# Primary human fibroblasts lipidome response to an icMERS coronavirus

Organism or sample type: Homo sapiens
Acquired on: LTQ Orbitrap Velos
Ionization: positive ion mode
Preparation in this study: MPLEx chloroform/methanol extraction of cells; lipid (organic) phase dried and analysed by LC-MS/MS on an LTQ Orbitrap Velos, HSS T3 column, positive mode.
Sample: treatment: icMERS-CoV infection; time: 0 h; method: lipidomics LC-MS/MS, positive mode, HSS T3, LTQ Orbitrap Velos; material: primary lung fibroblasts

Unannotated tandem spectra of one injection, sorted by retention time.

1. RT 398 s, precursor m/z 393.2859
291.195 <68>
294.207 <46>
318.181 <104>
348.228 <106>
349.231 <1000>
377.262 <927>

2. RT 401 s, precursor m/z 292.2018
209.103 <1000>
210.130 <113>
215.108 <87>
218.210 <72>
220.161 <45>
232.143 <50>
233.026 <73>
236.202 <130>
247.190 <40>
256.285 <67>
260.109 <65>
262.196 <97>
264.202 <103>
274.170 <509>
275.234 <575>

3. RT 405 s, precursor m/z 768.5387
184.032 <129>
293.275 <281>
376.259 <479>
377.317 <242>
378.390 <117>
392.346 <493>
393.281 <1000>
483.361 <184>
499.939 <190>
507.289 <135>
520.286 <229>
535.980 <252>
581.242 <130>
609.775 <262>
627.607 <123>
648.214 <116>
668.910 <111>
670.044 <111>
683.390 <188>
703.046 <178>
709.970 <311>
711.455 <329>
723.935 <403>
731.306 <193>
733.383 <478>
736.389 <173>
751.266 <699>
752.503 <119>

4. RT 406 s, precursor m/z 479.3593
102.089 <380>
103.046 <215>
103.949 <45>
167.018 <49>
292.301 <42>
293.363 <61>
297.147 <61>
377.397 <77>
378.400 <103>
388.437 <53>
391.305 <55>
392.304 <117>
394.022 <44>
403.227 <82>
416.356 <45>
419.138 <74>
420.264 <66>
421.347 <154>
433.683 <50>
434.394 <347>
435.388 <41>
443.380 <40>
447.401 <85>
461.339 <321>
462.399 <1000>

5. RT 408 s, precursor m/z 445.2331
138.099 <51>
255.211 <69>
269.191 <47>
271.053 <41>
297.204 <70>
311.339 <78>
313.348 <45>
329.251 <108>
341.236 <63>
357.170 <74>
371.249 <54>
377.350 <104>
385.246 <141>
387.277 <104>
400.392 <87>
409.255 <52>
427.374 <162>
429.051 <1000>

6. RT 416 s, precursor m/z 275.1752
149.014 <60>
153.057 <70>
189.021 <82>
200.035 <43>
217.153 <60>
219.089 <1000>
229.183 <99>
231.158 <61>
233.145 <52>
247.236 <147>
257.226 <345>

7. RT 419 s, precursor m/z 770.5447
261.086 <153>
354.348 <348>
395.330 <448>
432.304 <150>
461.478 <169>
470.423 <211>
485.211 <212>
511.460 <223>
522.453 <333>
603.189 <359>
613.190 <254>
627.861 <181>
647.063 <482>
653.483 <357>
655.251 <836>
662.613 <270>
670.515 <143>
673.106 <218>
686.218 <492>
688.263 <473>
698.578 <429>
710.333 <278>
726.203 <430>
727.364 <156>
734.519 <352>
752.652 <212>
753.657 <1000>
757.121 <497>

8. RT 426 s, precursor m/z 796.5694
204.965 <250>
376.389 <520>
398.198 <928>
399.427 <257>
425.507 <251>
439.396 <362>
532.313 <287>
533.513 <271>
538.205 <234>
568.166 <453>
581.594 <413>
653.323 <300>
658.877 <272>
661.239 <691>
669.280 <295>
677.040 <254>
697.938 <592>
711.317 <575>
712.544 <315>
715.427 <217>
738.437 <980>
752.006 <620>
759.385 <228>
765.413 <228>
778.424 <567>
779.541 <1000>
780.381 <606>
791.831 <470>

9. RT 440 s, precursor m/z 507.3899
131.122 <40>
132.039 <1000>
376.379 <418>
444.371 <377>
449.353 <81>
461.730 <45>
462.419 <78>
464.385 <42>
475.509 <80>
489.447 <110>
498.996 <175>

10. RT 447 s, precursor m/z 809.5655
208.028 <79>
319.300 <109>
376.337 <479>
377.286 <115>
407.079 <107>
433.481 <569>
434.313 <1000>
435.232 <107>
479.193 <81>
503.672 <334>
525.245 <87>
543.598 <78>
559.193 <193>
599.367 <156>
600.715 <88>
625.608 <189>
653.126 <142>
665.730 <178>
723.574 <180>
724.548 <79>
725.161 <82>
750.624 <147>
752.235 <81>
773.074 <220>
778.179 <195>
791.246 <159>
792.548 <247>
799.921 <174>

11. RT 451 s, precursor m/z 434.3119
376.312 <1000>
388.309 <245>
389.271 <389>

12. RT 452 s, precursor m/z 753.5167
302.178 <41>
376.259 <539>
377.262 <1000>
378.265 <537>

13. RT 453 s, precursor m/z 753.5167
376.337 <570>
377.317 <1000>
378.305 <568>

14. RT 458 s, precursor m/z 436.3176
349.222 <50>
376.369 <342>
377.350 <1000>
378.360 <138>
391.397 <151>
418.369 <218>
419.446 <108>

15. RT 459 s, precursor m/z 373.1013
102.865 <286>
128.936 <314>
128.953 <426>
139.073 <409>
176.207 <267>
177.192 <269>
183.098 <317>
264.990 <246>
313.199 <1000>
332.955 <277>
366.216 <316>

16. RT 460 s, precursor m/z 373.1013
138.052 <51>
139.093 <98>
161.180 <68>
183.086 <51>
216.186 <61>
225.055 <54>
245.281 <55>
253.138 <264>
260.293 <58>
271.311 <108>
281.216 <59>
287.237 <147>
295.280 <60>
313.280 <496>
315.250 <230>
317.264 <58>
327.202 <129>
328.187 <124>
331.390 <73>
332.000 <59>
337.204 <71>
338.249 <63>
341.234 <100>
346.955 <72>
355.158 <1000>
356.367 <105>
357.191 <111>
359.304 <84>

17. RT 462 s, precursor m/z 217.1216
81.010 <61>
111.140 <65>
121.018 <45>
134.986 <79>
137.046 <45>
142.936 <61>
155.127 <515>
157.125 <238>
161.111 <326>
173.074 <486>
189.170 <352>
191.161 <293>
199.090 <1000>
200.141 <56>
206.094 <56>

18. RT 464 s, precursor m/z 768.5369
376.396 <875>
393.394 <1000>
394.044 <41>
405.782 <48>
497.461 <63>
578.573 <81>
609.661 <70>
670.572 <63>
681.467 <99>
690.472 <44>
707.392 <75>
723.476 <113>
750.942 <190>
751.739 <731>
763.320 <113>

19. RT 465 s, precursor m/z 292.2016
209.067 <1000>
210.121 <349>
274.229 <319>
275.159 <290>

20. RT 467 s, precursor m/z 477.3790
102.056 <1000>
376.260 <175>
377.294 <105>

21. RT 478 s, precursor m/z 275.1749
218.166 <43>
219.130 <728>
247.214 <30>
257.153 <109>
275.171 <1000>

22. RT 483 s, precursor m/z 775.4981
398.241 <619>
399.244 <1000>
400.247 <600>

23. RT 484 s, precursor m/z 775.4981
398.250 <506>
399.238 <1000>
400.260 <525>

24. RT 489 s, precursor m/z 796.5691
373.181 <150>
396.415 <116>
398.349 <795>
399.339 <1000>
421.385 <515>
485.485 <232>
519.458 <295>
536.285 <106>
557.090 <122>
631.163 <90>
651.095 <169>
667.271 <202>
671.263 <263>
676.437 <92>
693.262 <103>
695.518 <135>
708.671 <132>
709.617 <212>
711.380 <383>
731.396 <101>
736.940 <169>
738.378 <102>
753.171 <177>
764.508 <161>
769.432 <109>
778.024 <136>
778.870 <300>
779.720 <206>

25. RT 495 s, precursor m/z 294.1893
192.108 <43>
209.100 <843>
210.096 <1000>
211.029 <252>
219.171 <85>
258.321 <65>
275.185 <310>
276.223 <438>
277.226 <84>

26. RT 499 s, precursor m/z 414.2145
119.063 <286>
149.003 <162>
163.105 <78>
195.221 <144>
197.216 <102>
226.216 <108>
227.218 <85>
282.168 <75>
297.346 <100>
301.344 <78>
308.333 <122>
312.077 <215>
313.206 <81>
315.325 <98>
325.321 <99>
329.041 <112>
330.393 <108>
341.656 <80>
351.360 <299>
354.096 <242>
369.374 <333>
371.312 <192>
372.270 <123>
379.152 <160>
382.407 <135>
396.314 <1000>
397.313 <891>
405.367 <109>

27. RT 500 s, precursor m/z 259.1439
137.089 <101>
173.160 <40>
187.221 <41>
199.156 <81>
201.219 <165>
203.195 <599>
215.126 <83>
217.075 <1000>
226.248 <174>
227.205 <181>
231.229 <129>
241.091 <385>
242.272 <148>

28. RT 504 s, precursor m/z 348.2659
225.181 <48>
263.155 <54>
264.149 <1000>
265.220 <139>
292.313 <585>
293.167 <54>
303.355 <59>
306.314 <511>
320.223 <161>
330.309 <333>
331.196 <78>
331.877 <64>
333.332 <56>

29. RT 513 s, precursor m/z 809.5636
233.290 <204>
327.272 <173>
398.400 <1000>
432.256 <166>
434.325 <1000>
465.366 <390>
558.022 <284>
589.204 <185>
625.722 <168>
655.580 <353>
656.944 <207>
676.526 <322>
679.718 <346>
688.528 <224>
724.927 <535>
734.468 <183>
740.547 <214>
749.488 <463>
751.057 <404>
752.380 <229>
765.293 <768>
766.400 <236>
777.972 <246>
781.879 <431>
791.248 <523>
792.104 <351>
792.804 <171>
804.549 <203>

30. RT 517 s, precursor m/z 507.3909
132.101 <1000>
231.174 <41>
250.229 <70>
264.322 <54>
280.280 <66>
376.332 <209>
395.439 <128>
433.415 <81>
447.318 <105>
449.409 <60>
472.315 <49>
475.469 <187>
489.571 <262>
490.456 <119>
496.724 <44>

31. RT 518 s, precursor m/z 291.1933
123.093 <89>
124.958 <67>
135.134 <69>
141.146 <92>
147.181 <57>
149.058 <432>
151.036 <178>
163.180 <63>
165.096 <57>
169.157 <51>
177.148 <137>
190.191 <67>
199.190 <86>
203.167 <74>
205.060 <107>
207.137 <62>
217.174 <107>
231.178 <393>
233.161 <118>
236.224 <68>
245.203 <247>
247.207 <57>
249.159 <68>
255.247 <106>
260.173 <69>
263.234 <296>
273.141 <1000>
274.204 <401>

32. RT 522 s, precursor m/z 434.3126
123.132 <51>
234.142 <43>
263.174 <43>
264.270 <47>
320.989 <99>
322.926 <221>
323.946 <49>
334.776 <249>
350.207 <60>
353.380 <51>
371.220 <57>
374.292 <65>
376.244 <1000>
389.340 <45>
390.302 <59>
392.212 <48>
402.332 <55>
416.258 <639>
417.278 <83>
425.174 <46>
425.801 <87>

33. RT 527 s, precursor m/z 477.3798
102.030 <1000>
250.196 <44>
364.363 <257>
365.312 <132>
376.246 <210>
377.325 <47>
390.270 <116>
419.354 <142>
420.284 <136>
421.222 <582>
432.230 <43>
459.419 <107>
460.349 <108>
468.947 <55>

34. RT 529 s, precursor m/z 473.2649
181.089 <72>
225.255 <126>
261.126 <136>
317.350 <90>
324.347 <93>
333.393 <67>
353.429 <103>
357.280 <67>
359.367 <83>
371.318 <321>
374.268 <72>
388.399 <97>
389.075 <118>
391.257 <87>
410.337 <163>
413.341 <299>
414.357 <113>
415.421 <294>
417.400 <316>
426.413 <93>
427.211 <81>
428.145 <179>
429.143 <154>
431.269 <75>
441.442 <253>
455.353 <1000>
456.282 <391>
467.653 <124>

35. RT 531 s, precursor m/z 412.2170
179.227 <58>
180.163 <72>
195.179 <51>
196.125 <49>
197.209 <46>
206.250 <54>
310.144 <50>
311.217 <94>
326.343 <53>
327.107 <78>
328.200 <84>
329.303 <139>
338.217 <118>
339.185 <54>
349.339 <190>
351.234 <184>
352.337 <156>
353.243 <160>
365.197 <54>
367.277 <175>
368.290 <107>
376.253 <64>
377.392 <64>
385.140 <53>
387.093 <64>
393.389 <201>
394.343 <1000>
395.359 <770>

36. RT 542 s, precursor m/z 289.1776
88.013 <49>
105.996 <444>
107.098 <104>
125.008 <58>
135.142 <45>
143.175 <41>
149.067 <277>
151.037 <49>
167.086 <77>
171.134 <70>
189.032 <53>
201.140 <40>
203.182 <44>
204.979 <53>
207.045 <102>
213.214 <49>
215.101 <68>
227.234 <117>
229.131 <61>
230.832 <203>
233.120 <65>
234.261 <43>
243.160 <147>
261.245 <269>
271.186 <1000>
271.961 <67>
272.759 <69>

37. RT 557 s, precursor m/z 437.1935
120.918 <64>
140.039 <71>
210.134 <374>
210.942 <53>
227.954 <556>
267.155 <54>
293.084 <45>
318.978 <66>
321.298 <65>
322.970 <68>
332.335 <61>
335.293 <94>
336.371 <107>
349.173 <120>
350.317 <56>
352.280 <51>
363.189 <56>
374.283 <113>
376.329 <70>
377.307 <194>
379.342 <45>
391.327 <180>
392.287 <1000>
401.296 <128>
405.376 <92>
419.371 <954>
420.483 <304>
428.354 <71>

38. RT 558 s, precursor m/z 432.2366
311.303 <46>
319.007 <42>
320.954 <223>
323.055 <229>
330.342 <58>
369.354 <70>
372.324 <77>
374.446 <90>
386.314 <96>
387.339 <1000>
388.195 <54>
396.482 <58>
414.306 <193>
415.353 <708>

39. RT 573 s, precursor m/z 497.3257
381.219 <43>
409.318 <50>
410.352 <456>
423.292 <50>
424.964 <47>
437.230 <129>
439.400 <148>
441.276 <1000>
442.263 <151>
447.515 <41>
448.197 <49>
451.415 <45>
478.715 <66>
479.485 <332>
480.429 <788>

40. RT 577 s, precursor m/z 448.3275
99.136 <131>
115.083 <140>
140.966 <398>
203.248 <161>
222.185 <162>
227.227 <143>
263.319 <153>
285.294 <158>
289.197 <198>
290.221 <277>
306.315 <304>
308.289 <135>
310.204 <126>
332.351 <136>
359.207 <134>
370.344 <126>
390.372 <312>
391.159 <306>
392.210 <253>
404.372 <256>
413.263 <191>
414.410 <212>
416.357 <145>
419.247 <201>
430.337 <1000>
431.318 <830>
432.211 <832>
440.247 <186>

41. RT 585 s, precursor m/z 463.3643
328.301 <40>
347.174 <45>
353.236 <44>
376.287 <1000>
403.154 <137>
405.349 <147>
406.220 <43>
407.275 <126>
418.500 <215>
445.418 <369>
446.272 <405>
447.766 <82>

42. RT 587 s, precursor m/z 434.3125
208.131 <86>
210.218 <219>
225.161 <402>
322.981 <194>
350.162 <55>
371.387 <88>
374.208 <49>
376.375 <368>
378.356 <44>
389.329 <68>
392.279 <62>
416.328 <1000>
417.288 <243>

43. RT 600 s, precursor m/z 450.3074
377.377 <115>
390.157 <54>
392.292 <1000>
404.406 <103>
405.302 <900>
415.089 <41>
432.261 <99>
433.240 <52>

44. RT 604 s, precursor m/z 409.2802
109.011 <49>
140.103 <104>
182.086 <43>
219.165 <48>
265.241 <43>
269.185 <49>
271.147 <41>
307.303 <79>
308.358 <63>
309.257 <56>
321.346 <54>
347.395 <43>
351.337 <137>
363.357 <49>
364.280 <240>
364.933 <111>
373.374 <78>
374.452 <266>
391.357 <1000>
392.397 <414>
400.917 <64>

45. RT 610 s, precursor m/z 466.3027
235.119 <137>
236.128 <63>
291.194 <1000>
319.176 <233>
320.184 <93>
337.187 <654>
375.251 <513>
421.244 <63>

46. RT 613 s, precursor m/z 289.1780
88.059 <106>
89.042 <44>
106.136 <522>
149.069 <114>
167.077 <70>
201.080 <84>
217.199 <44>
227.247 <180>
228.286 <61>
229.185 <109>
231.116 <48>
233.214 <81>
243.166 <164>
253.257 <54>
261.268 <153>
271.195 <1000>
272.239 <53>

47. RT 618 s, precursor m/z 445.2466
94.918 <222>
97.893 <323>
101.020 <243>
105.005 <239>
128.953 <448>
223.208 <263>
301.178 <244>
307.941 <341>
341.018 <1000>
349.695 <261>
352.389 <268>
359.030 <834>
394.055 <264>

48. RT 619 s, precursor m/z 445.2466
385.313 <73>
387.305 <109>
399.012 <43>
409.437 <42>
427.357 <161>
429.125 <1000>
430.087 <48>
437.158 <53>

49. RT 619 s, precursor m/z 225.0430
105.033 <814>
109.101 <44>
165.054 <48>
166.957 <1000>
179.179 <42>
184.889 <58>
184.968 <65>
197.096 <106>
207.175 <75>
209.029 <408>
211.008 <121>

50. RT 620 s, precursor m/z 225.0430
105.019 <353>
123.076 <135>
125.136 <57>
137.161 <107>
149.097 <61>
151.114 <69>
165.104 <65>
169.065 <50>
179.129 <144>
189.122 <45>
207.166 <1000>
209.025 <735>
211.048 <103>

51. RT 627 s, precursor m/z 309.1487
117.122 <55>
165.128 <65>
187.209 <41>
205.232 <42>
208.189 <124>
224.132 <65>
225.150 <97>
231.200 <73>
249.281 <87>
251.318 <59>
263.227 <78>
265.142 <57>
273.294 <137>
277.185 <56>
281.283 <55>
291.213 <1000>
292.294 <108>
